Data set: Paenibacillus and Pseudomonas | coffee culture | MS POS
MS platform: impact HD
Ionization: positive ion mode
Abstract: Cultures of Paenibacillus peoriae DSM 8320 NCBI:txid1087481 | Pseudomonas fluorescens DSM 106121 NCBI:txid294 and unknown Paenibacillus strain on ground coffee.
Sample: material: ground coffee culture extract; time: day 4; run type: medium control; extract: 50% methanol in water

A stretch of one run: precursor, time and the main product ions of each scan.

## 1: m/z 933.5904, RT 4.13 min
msms <- data.frame(productMz = c(933.5900, 930.4952, 931.5068, 229.1301, 930.5540, 120.0401, 930.4205, 930.6215, 86.0481, 606.3349, 211.1159, 247.1587, 320.1515, 483.2811, 930.3672, 931.3900, 309.1993, 275.1561, 527.2890, 245.1662, 501.2661, 284.1415),
  intensity = c(100, 20, 15, 9, 9, 8, 7, 7, 6, 6, 6, 6, 5, 5, 5, 5, 5, 4, 4, 4, 4, 4))

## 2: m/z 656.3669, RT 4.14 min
msms <- data.frame(productMz = c(229.1304, 281.1305, 70.0126, 230.1337, 282.1344, 428.2107, 183.1181),
  intensity = c(100, 47, 11, 11, 8, 5, 4))

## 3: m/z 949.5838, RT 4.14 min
msms <- data.frame(productMz = c(949.5844, 619.3782, 630.4208, 708.4301, 520.3069, 437.2679, 519.3515, 538.3209, 406.2595, 338.1951, 263.1540, 947.5407, 947.5920, 225.0985, 632.4382, 320.1420, 637.3898, 631.4278, 310.1951, 291.1514, 602.4261, 620.3840),
  intensity = c(100, 7, 7, 6, 6, 6, 5, 5, 5, 5, 5, 4, 4, 3, 3, 3, 3, 2, 2, 2, 2, 2))

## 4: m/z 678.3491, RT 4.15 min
msms <- data.frame(productMz = c(678.3512, 565.2607, 566.2628, 495.2546, 422.1954, 382.1644, 468.2043, 229.1315, 195.0576, 86.0489, 120.0396, 207.0853, 183.1188, 496.2579, 228.1462, 676.3086, 675.3584, 676.2776, 567.2729, 245.1035, 180.1078, 307.1516),
  intensity = c(100, 29, 10, 7, 4, 4, 3, 3, 2, 2, 2, 2, 2, 2, 2, 2, 2, 2, 2, 1, 1, 1))

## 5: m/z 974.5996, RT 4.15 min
msms <- data.frame(productMz = c(974.6002, 972.5436, 527.2797, 971.5046, 678.3523, 971.4329, 564.3333, 620.3864, 229.1292, 377.1721, 251.1187, 972.4343, 971.6204, 861.5141, 438.2695, 547.3060, 862.5277, 354.2262, 521.3136, 734.4457, 710.4271, 136.0382),
  intensity = c(100, 4, 3, 3, 2, 2, 2, 2, 2, 2, 2, 2, 2, 2, 2, 2, 1, 1, 1, 1, 1, 1))

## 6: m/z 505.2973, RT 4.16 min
msms <- data.frame(productMz = c(150.0559, 178.0553, 219.1236, 349.2104, 195.0590, 132.0426, 236.1161, 275.1203, 151.0595, 179.0589, 122.0553, 505.2995, 247.1214, 502.2192, 235.1184, 291.1555, 220.1300, 503.2190, 503.2506, 208.1156, 503.1667, 152.0710),
  intensity = c(100, 68, 26, 23, 17, 16, 16, 14, 11, 9, 8, 8, 8, 6, 5, 5, 4, 4, 4, 4, 4, 4))

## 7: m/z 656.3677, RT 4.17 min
msms <- data.frame(productMz = c(229.1306, 281.1308, 230.1338, 70.0131, 282.1357, 184.0771, 183.1192, 428.2114, 654.3422, 195.0583, 654.2874, 217.1065, 654.2465, 253.1302),
  intensity = c(100, 48, 13, 13, 11, 9, 8, 6, 5, 5, 4, 3, 3, 3))

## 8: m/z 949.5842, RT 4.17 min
msms <- data.frame(productMz = c(949.5864, 708.4319, 619.3798, 338.1898, 437.2667, 520.3069, 538.3203, 519.3466, 406.2577, 947.5428, 630.4241, 947.6130, 225.1013, 632.4384, 637.3929, 320.1444, 620.3853, 520.3524, 86.0480, 946.5228, 120.0396, 152.0731),
  intensity = c(100, 16, 16, 14, 13, 11, 11, 11, 9, 8, 7, 6, 6, 6, 6, 5, 5, 5, 5, 4, 3, 3))

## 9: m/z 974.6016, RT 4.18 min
msms <- data.frame(productMz = c(974.6014, 972.5435, 86.0488, 645.3953, 734.4482, 467.3175, 971.5486, 354.2250, 364.2140, 564.3389, 229.1303, 861.5165, 620.3781, 251.1169, 245.0960, 546.3248, 527.2829, 678.3505, 971.4201, 368.2039, 377.1678, 709.4301),
  intensity = c(100, 11, 7, 6, 6, 5, 5, 5, 4, 4, 3, 3, 3, 3, 3, 3, 3, 3, 3, 3, 3, 3))

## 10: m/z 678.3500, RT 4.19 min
msms <- data.frame(productMz = c(678.3516, 229.1301, 565.2639, 207.0861, 86.0484, 217.1074, 195.0595, 675.3658, 120.0395, 473.2694, 230.1345, 566.2689, 245.1050, 675.2855, 676.3503, 495.2485, 183.1199, 179.0888, 468.2032, 182.0872, 376.2151, 180.1074),
  intensity = c(100, 42, 25, 13, 13, 11, 10, 10, 9, 8, 8, 7, 6, 6, 6, 6, 6, 5, 5, 5, 4, 4))

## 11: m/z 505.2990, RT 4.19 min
msms <- data.frame(productMz = c(349.2104, 236.1151, 150.0560, 195.0597, 178.0557, 132.0425, 264.1122, 350.2119, 275.1179, 180.1182, 219.1211, 247.1240, 151.0402, 503.2109, 196.0601, 208.1149, 136.0376, 86.0481, 505.3026, 156.1387, 502.2558, 395.2196),
  intensity = c(100, 65, 56, 36, 34, 17, 14, 14, 13, 13, 13, 12, 11, 10, 10, 9, 9, 9, 8, 8, 8, 8))

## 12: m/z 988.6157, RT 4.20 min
msms <- data.frame(productMz = c(988.6172, 985.6205, 984.6266, 986.6216, 986.5612, 986.5013, 985.5308, 678.3499, 211.1175, 875.5272, 634.4030, 86.0484, 393.2367, 572.3390, 229.1314, 570.3314, 377.1708, 451.2820, 310.2018, 320.1479, 986.3900, 183.1158),
  intensity = c(100, 7, 5, 5, 3, 3, 3, 2, 2, 2, 2, 2, 2, 2, 1, 1, 1, 1, 1, 1, 1, 1))

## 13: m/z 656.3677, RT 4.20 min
msms <- data.frame(productMz = c(229.1306, 281.1309, 70.0128, 230.1330, 282.1337, 253.1330, 654.2961, 195.0595, 653.3115, 656.3751, 183.1192, 211.1177, 86.0475, 163.0058, 171.1166, 428.2109, 654.3488, 249.1766),
  intensity = c(100, 43, 15, 10, 8, 6, 5, 5, 4, 4, 4, 4, 4, 4, 3, 3, 3, 3))

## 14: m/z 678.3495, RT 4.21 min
msms <- data.frame(productMz = c(678.3511, 229.1301, 565.2658, 566.2644, 495.2538, 382.1667, 182.0890, 210.0851, 195.0592, 279.1515, 675.3458, 307.1484, 120.0386, 676.3087, 676.3447, 675.2566, 86.0478, 183.1199, 422.2055, 676.2620, 207.0838, 228.1458),
  intensity = c(100, 28, 25, 11, 8, 8, 7, 7, 5, 5, 5, 5, 4, 4, 4, 4, 4, 4, 4, 4, 4, 3))

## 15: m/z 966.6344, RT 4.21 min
msms <- data.frame(productMz = c(633.3971, 451.2855, 722.4479, 964.6030, 963.6078, 534.3258, 352.2105, 393.2380, 581.3613, 634.4089, 310.2000, 411.2510, 964.5265, 723.4485, 835.5304, 377.1689, 239.1151, 211.1163, 86.0475, 963.4612, 552.3403, 520.2986),
  intensity = c(100, 87, 80, 74, 69, 68, 61, 61, 51, 45, 41, 40, 38, 37, 35, 35, 34, 32, 32, 31, 31, 26))

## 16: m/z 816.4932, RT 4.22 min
msms <- data.frame(productMz = c(136.0379, 501.2656, 573.3010, 572.3030, 502.2567, 338.1947, 86.0481, 235.0845, 816.5008, 814.4163, 473.2733, 339.1841, 813.4428, 269.1649, 382.2629, 477.3011, 503.2568, 813.3618, 474.2615, 211.1174, 705.4146, 576.3753),
  intensity = c(100, 43, 32, 30, 30, 25, 22, 19, 19, 19, 18, 17, 17, 13, 12, 11, 11, 11, 10, 10, 10, 10))

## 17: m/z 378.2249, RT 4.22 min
msms <- data.frame(productMz = c(120.0398, 378.2231, 376.1399, 80.9849, 195.0590, 166.0540, 149.0251, 206.0542, 223.1591, 151.0387, 336.1427, 267.0787, 350.1276, 221.1369, 292.1119, 362.1066, 136.0396, 134.0226, 307.0933, 161.0280, 150.0567, 332.1127),
  intensity = c(100, 40, 19, 12, 12, 11, 10, 9, 9, 9, 9, 8, 8, 7, 7, 7, 7, 7, 7, 6, 6, 6))

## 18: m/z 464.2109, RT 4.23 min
msms <- data.frame(productMz = c(187.0573, 464.2111, 255.1280, 193.1054, 221.1038, 188.0603, 136.0383, 195.0589, 182.0502, 165.0228, 439.2169, 349.1976, 246.1271, 462.2824, 351.2089, 118.0229),
  intensity = c(100, 30, 15, 14, 12, 11, 11, 7, 7, 6, 6, 6, 5, 5, 4, 3))

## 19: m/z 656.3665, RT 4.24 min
msms <- data.frame(productMz = c(229.1301, 281.1322, 195.0587, 230.1341, 656.3730, 653.2982, 86.0484, 542.2982, 654.2935, 654.3907, 120.0401, 70.0127, 653.3746, 171.1149, 183.1191, 163.0072, 184.0773, 311.1597, 282.1335, 349.2077, 136.0381, 367.1632),
  intensity = c(100, 41, 20, 20, 19, 18, 17, 15, 15, 14, 14, 11, 11, 9, 8, 8, 8, 7, 7, 7, 7, 7))

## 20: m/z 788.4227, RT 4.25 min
msms <- data.frame(productMz = c(788.4218, 717.3842, 392.2419, 718.3882, 786.4142, 505.3374, 195.0582, 120.0387, 785.3969, 229.1315, 785.3694, 476.2693, 136.0388, 393.2444, 786.3118, 86.0479, 80.9829, 279.1544, 228.1462, 245.1017, 417.2084, 477.2636),
  intensity = c(100, 9, 4, 3, 3, 3, 3, 2, 2, 2, 2, 2, 2, 2, 2, 2, 2, 2, 1, 1, 1, 1))

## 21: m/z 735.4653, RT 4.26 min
msms <- data.frame(productMz = c(735.4671, 733.4503, 622.3802, 620.3647, 733.3405, 229.1302, 623.3858, 621.3663, 509.2896, 183.1215, 228.1446, 691.4393, 732.3774, 86.0488, 732.4214, 324.1773, 359.1448, 230.1343, 195.0605, 70.0119, 574.3595, 120.0398),
  intensity = c(100, 67, 23, 11, 9, 7, 6, 5, 4, 4, 3, 3, 3, 3, 3, 3, 3, 3, 3, 3, 3, 3))

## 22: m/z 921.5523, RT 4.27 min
msms <- data.frame(productMz = c(921.5499, 918.5024, 919.5037, 774.4803, 919.4395, 267.1860, 491.2818, 86.0486, 320.1465, 229.1283, 475.2515, 509.3030, 309.1627, 228.1481, 590.3498, 592.3663, 679.4069, 227.0865, 354.2251, 226.0947, 607.3089, 775.4833),
  intensity = c(100, 11, 10, 7, 5, 5, 5, 4, 4, 3, 3, 3, 3, 3, 3, 3, 3, 3, 3, 3, 3, 2))

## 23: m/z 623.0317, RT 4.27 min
msms <- data.frame(productMz = c(623.0336, 540.0031, 558.0150, 477.9843, 393.9583, 475.9895, 281.1288, 415.9657, 455.9820, 413.9670, 331.9389, 195.0569, 541.0033, 351.9472, 620.4028, 457.9760, 353.9446, 394.2199, 559.0151, 287.9285, 478.9804, 620.2823),
  intensity = c(100, 77, 30, 29, 21, 17, 16, 12, 11, 11, 9, 8, 7, 7, 6, 6, 5, 4, 4, 4, 4, 4))

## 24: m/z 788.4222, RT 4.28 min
msms <- data.frame(productMz = c(788.4212, 476.2650, 86.0491, 717.3832, 786.4352, 195.0584, 786.3804, 785.4073, 785.4522, 229.1291, 477.2771, 329.1710, 718.3835, 785.3161, 120.0403, 159.0560, 320.1443, 136.0394, 282.1646, 163.0044, 785.2742, 505.3401),
  intensity = c(100, 11, 8, 8, 8, 7, 7, 7, 5, 5, 4, 4, 4, 4, 4, 4, 3, 3, 3, 3, 3, 3))

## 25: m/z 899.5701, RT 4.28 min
msms <- data.frame(productMz = c(354.2252, 467.3169, 320.1446, 468.3180, 580.4052, 355.2312, 86.0482, 326.2288, 216.0765, 581.2967, 897.5018, 468.2191, 897.4553, 120.0392, 896.4507, 897.5560, 195.0619, 581.4097, 397.1749, 241.1266, 483.2741, 229.1284),
  intensity = c(100, 88, 37, 31, 25, 20, 17, 16, 14, 13, 13, 12, 12, 10, 10, 10, 10, 10, 9, 8, 8, 8))

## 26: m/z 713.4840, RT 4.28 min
msms <- data.frame(productMz = c(297.1623, 396.2395, 380.2431, 398.2539, 299.1783, 469.2953, 86.0472, 272.1402, 254.1286, 600.3398, 195.0584, 281.1671, 186.1189, 201.0952, 711.3576, 183.0807, 711.3987, 467.2773, 397.2388, 710.3278, 711.2998, 334.2210),
  intensity = c(100, 53, 42, 36, 35, 35, 27, 25, 23, 23, 22, 22, 21, 21, 20, 20, 18, 18, 17, 16, 16, 15))

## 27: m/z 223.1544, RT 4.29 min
msms <- data.frame(productMz = c(111.0125, 153.0673, 223.1555, 181.1018, 138.0410, 154.0715, 180.0972, 110.0052, 83.0096, 151.0505, 206.1255, 135.0548, 195.0608, 197.0783, 148.9864, 124.0213, 121.0376, 107.0312, 137.0287, 149.0254, 105.0269, 112.0161),
  intensity = c(100, 71, 26, 14, 13, 11, 10, 8, 7, 6, 6, 6, 5, 5, 4, 4, 4, 4, 4, 4, 4, 4))

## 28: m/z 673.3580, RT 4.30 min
msms <- data.frame(productMz = c(673.3578, 371.1558, 195.0598, 670.3293, 120.0399, 671.3201, 442.2259, 295.1488, 671.3563, 86.0482, 267.1499, 671.2606, 154.0882, 171.1180, 670.2798, 136.0372, 243.1476, 372.1619, 333.1577, 211.1181, 334.2180, 154.0510),
  intensity = c(100, 10, 7, 7, 6, 5, 5, 5, 4, 4, 4, 3, 3, 3, 3, 3, 3, 2, 2, 2, 2, 2))

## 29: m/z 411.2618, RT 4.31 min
msms <- data.frame(productMz = c(411.2614, 95.9977, 409.1904, 409.1488, 195.0591, 366.2289, 110.0177, 80.9840, 160.0435, 394.1851, 137.0239, 392.1448, 86.0480, 177.0575, 366.1488, 151.0390, 225.1761, 237.0845, 253.0970, 293.1203, 95.0046, 350.1249),
  intensity = c(100, 23, 13, 10, 9, 8, 6, 6, 6, 6, 6, 6, 5, 5, 5, 5, 5, 5, 5, 5, 4, 4))

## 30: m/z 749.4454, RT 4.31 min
msms <- data.frame(productMz = c(749.4480, 235.1198, 352.2114, 636.3626, 747.4698, 747.3884, 465.3020, 746.3881, 86.0466, 95.9999, 195.0583, 324.2128, 229.1294, 637.3640, 746.3157, 464.2621, 239.1167, 411.2593, 747.2837, 506.2956, 137.0215, 173.0606),
  intensity = c(100, 20, 17, 12, 11, 8, 7, 7, 7, 5, 5, 5, 5, 5, 4, 4, 4, 4, 3, 3, 3, 3))
